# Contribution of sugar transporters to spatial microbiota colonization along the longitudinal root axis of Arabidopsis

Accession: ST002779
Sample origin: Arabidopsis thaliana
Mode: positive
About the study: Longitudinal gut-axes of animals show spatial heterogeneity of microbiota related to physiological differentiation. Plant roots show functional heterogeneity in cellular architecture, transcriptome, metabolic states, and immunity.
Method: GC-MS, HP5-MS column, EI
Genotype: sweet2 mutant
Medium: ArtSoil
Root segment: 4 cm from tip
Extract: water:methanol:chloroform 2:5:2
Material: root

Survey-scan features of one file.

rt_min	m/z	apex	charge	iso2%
12.61	188.0	2.6e3	-	-
12.61	229.1	2.0e3	-	-
12.63	308.1	1.2e3	-	-
12.63	103.0	5.5e3	-	-
12.63	307.1	3.2e3	-	-
12.63	205.0	1.0e3	-	-
12.63	160.0	1.0e3	-	-
12.64	217.1	7.2e3	-	-
12.64	245.0	2.0e3	-	-
12.65	313.0	1.0e3	1	21
12.66	118.0	1.8e3	-	-
12.66	129.0	1.8e3	-	-
12.67	202.0	3.8e3	-	-
12.67	159.0	2.9e3	-	-
12.67	100.9	1.5e3	-	-
12.67	243.1	1.5e3	-	-
12.67	348.1	1.4e3	-	-
12.67	119.0	1.2e3	-	-
12.67	171.9	1.1e3	-	-
12.67	188.1	8.8e3	-	-
12.67	218.1	4.5e3	-	-
12.67	100.0	4.1e3	-	-
12.67	258.1	2.9e3	1	15
12.67	115.0	2.2e3	-	-
12.67	142.1	2.2e3	-	-
12.67	128.0	2.0e3	-	-
12.67	215.0	2.0e3	-	-
12.67	213.1	2.0e3	-	-
12.67	190.0	1.9e3	-	-
12.67	143.0	1.4e3	-	-
12.67	216.0	1.3e3	-	-
12.67	246.0	1.3e3	-	-
12.67	102.0	1.1e3	-	-
12.67	408.1	1.1e3	1	-
12.67	117.1	6.9e3	-	-
12.67	74.0	5.3e3	-	-
12.67	189.0	2.9e3	-	-
12.67	204.1	1.9e3	-	-
12.67	219.0	1.7e3	-	-
12.67	114.0	1.5e3	-	-
12.67	333.1	1.5e3	1	-
12.67	203.0	1.2e3	-	-
12.67	169.0	1.1e3	-	-
12.68	305.0	1.5e3	1	-
12.68	271.1	5.7e3	1	13
12.68	307.1	2.6e3	-	-
12.69	451.1	2.3e3	1	23
12.70	221.0	1.5e3	-	-
12.73	212.1	2.6e3	-	-
12.74	197.1	4.6e3	1	8
12.75	174.0	1.9e3	-	-
12.79	197.1	5.3e3	1	-
12.79	212.1	3.0e3	-	-
12.79	155.0	2.8e3	-	-
12.79	153.0	1.1e3	-	-
12.82	103.0	8.7e3	-	-
12.82	219.0	1.1e3	-	-
12.82	218.1	2.3e3	-	-
12.82	277.1	1.4e3	-	-
12.82	217.1	8.3e3	-	-
12.82	307.1	6.3e3	1	19
12.82	189.0	2.5e3	-	-
12.82	160.0	1.4e3	-	-
12.83	205.0	2.4e3	-	-
12.83	104.0	1.1e3	-	-
12.83	187.1	2.2e3	1	-
12.83	169.0	2.0e3	-	-
12.83	416.2	2.2e3	1	23
12.83	303.0	1.6e3	1	-
12.84	204.1	3.5e3	-	-
12.84	313.0	1.5e3	1	-
12.84	239.0	1.1e3	-	-
12.86	157.1	3.5e3	-	-
12.86	275.1	1.7e3	-	-
12.86	142.0	1.1e3	-	-
12.86	84.0	3.8e3	-	-
12.86	83.1	3.6e3	-	-
12.86	90.0	3.0e3	-	-
12.86	158.0	2.8e3	-	-
12.86	230.0	1.3e3	-	-
12.86	172.0	1.3e3	-	-
12.86	116.0	3.0e3	-	-
12.86	229.0	2.5e3	-	-
12.87	243.1	2.4e3	1	-
12.87	139.0	1.2e3	-	-
12.87	220.0	1.1e3	-	-
12.90	268.0	6.3e3	1	13
12.90	166.0	1.4e3	-	-
12.90	199.1	1.8e3	-	-
12.91	279.1	2.7e3	-	-
12.91	105.0	2.6e3	-	-
12.91	118.9	1.5e3	-	-
12.91	165.0	3.1e3	-	-
12.91	145.0	2.7e3	-	-
12.91	128.0	2.0e3	-	-
12.91	203.1	2.0e3	-	-
12.91	141.0	1.1e3	-	-
12.92	221.1	7.1e3	1	10
12.92	217.1	3.3e3	-	-
12.92	261.1	2.9e3	1	-
12.92	219.0	1.3e3	-	-
12.92	143.0	1.1e3	-	-
12.92	129.0	6.0e3	-	-
12.92	275.1	3.2e3	1	-
12.92	205.0	2.1e3	-	-
12.92	306.1	1.9e3	-	-
12.92	288.0	1.6e3	1	-
12.92	218.0	1.6e3	-	-
12.95	348.1	2.1e3	1	-
12.95	231.1	1.6e3	-	-
12.96	180.1	3.2e3	1	-
12.96	109.1	2.2e3	-	-
12.96	82.0	2.1e3	-	-
12.96	138.1	1.9e3	-	-
12.96	123.1	4.0e3	-	-
12.96	83.1	3.6e3	-	-
12.96	189.0	3.3e3	-	-
12.96	137.1	3.1e3	-	-
12.96	179.1	3.0e3	-	-
12.96	81.0	2.3e3	-	-
12.96	95.0	1.8e3	-	-
12.96	151.1	1.6e3	-	-
12.96	125.1	1.4e3	-	-
12.96	305.0	1.4e3	-	-
12.96	124.0	1.3e3	-	-
12.97	160.0	5.7e3	-	-
12.97	321.1	3.1e3	-	-
12.97	84.0	2.3e3	-	-
12.97	111.1	2.2e3	-	-
12.97	96.0	2.2e3	-	-
12.97	67.0	2.1e3	-	-
12.97	161.0	1.6e3	-	-
12.97	93.0	1.4e3	-	-
12.97	190.0	1.3e3	-	-
12.97	193.1	1.2e3	-	-
12.97	322.1	1.2e3	-	-
12.98	245.0	1.4e3	-	-
12.99	346.1	2.8e3	-	-
12.99	360.1	2.3e3	1	-
12.99	347.1	1.2e3	-	-
12.99	345.1	6.4e3	-	-
12.99	255.1	5.7e3	-	-
12.99	256.0	2.0e3	-	-
12.99	257.0	1.8e3	-	-
12.99	330.0	1.2e3	-	-
12.99	238.9	1.1e3	-	-
12.99	309.1	1.3e3	1	-
13.00	307.1	1.4e3	1	-
13.02	72.1	3.2e3	-	-
13.02	98.0	3.0e3	-	-
13.02	83.0	1.8e3	-	-
13.02	251.9	1.4e3	-	-
13.02	114.1	7.7e3	-	-
13.02	86.0	4.9e3	-	-
13.02	84.1	3.5e3	-	-
13.02	267.0	3.3e3	-	-
13.02	236.0	2.0e3	1	-
13.02	224.0	1.9e3	-	-
13.02	139.0	1.9e3	-	-
13.02	164.9	1.3e3	-	-
13.02	112.0	1.5e3	-	-
13.02	272.1	1.4e3	-	-
13.03	101.0	3.6e3	-	-
13.03	103.0	7.5e3	1	-
13.03	142.0	2.4e3	-	-
13.03	231.1	1.5e3	-	-
13.03	170.0	1.1e3	-	-
13.03	143.9	1.1e3	-	-
13.03	145.0	1.1e3	-	-
13.04	133.0	6.1e3	-	-
13.04	117.0	5.3e3	1	-
13.04	143.0	4.3e3	-	-
13.04	243.1	4.3e3	-	-
13.04	171.0	3.0e3	1	-
13.04	161.0	2.8e3	-	-
13.04	155.0	2.6e3	-	-
13.04	260.1	2.2e3	-	-
13.04	116.0	2.2e3	-	-
13.04	81.0	2.0e3	-	-
13.04	169.0	1.7e3	-	-
13.04	245.0	1.7e3	-	-
13.04	244.1	1.5e3	-	-
13.04	273.1	1.4e3	-	-
13.04	203.0	1.3e3	-	-
13.04	190.0	2.8e3	-	-
13.04	317.1	2.1e3	-	-
13.04	332.1	1.7e3	-	-
13.04	177.0	1.3e3	-	-
13.04	183.0	1.1e3	-	-
13.04	261.0	1.2e3	-	-
13.04	159.0	1.1e3	-	-
13.06	70.0	2.9e3	-	-
13.06	157.0	2.0e3	-	-
13.07	242.2	7.9e3	-	-
13.07	330.1	1.2e3	-	-
13.07	158.0	1.0e3	-	-
13.07	355.0	1.0e3	1	-
13.08	207.0	6.1e3	1	13
13.08	295.1	3.8e3	1	20
13.08	281.0	3.3e3	1	17
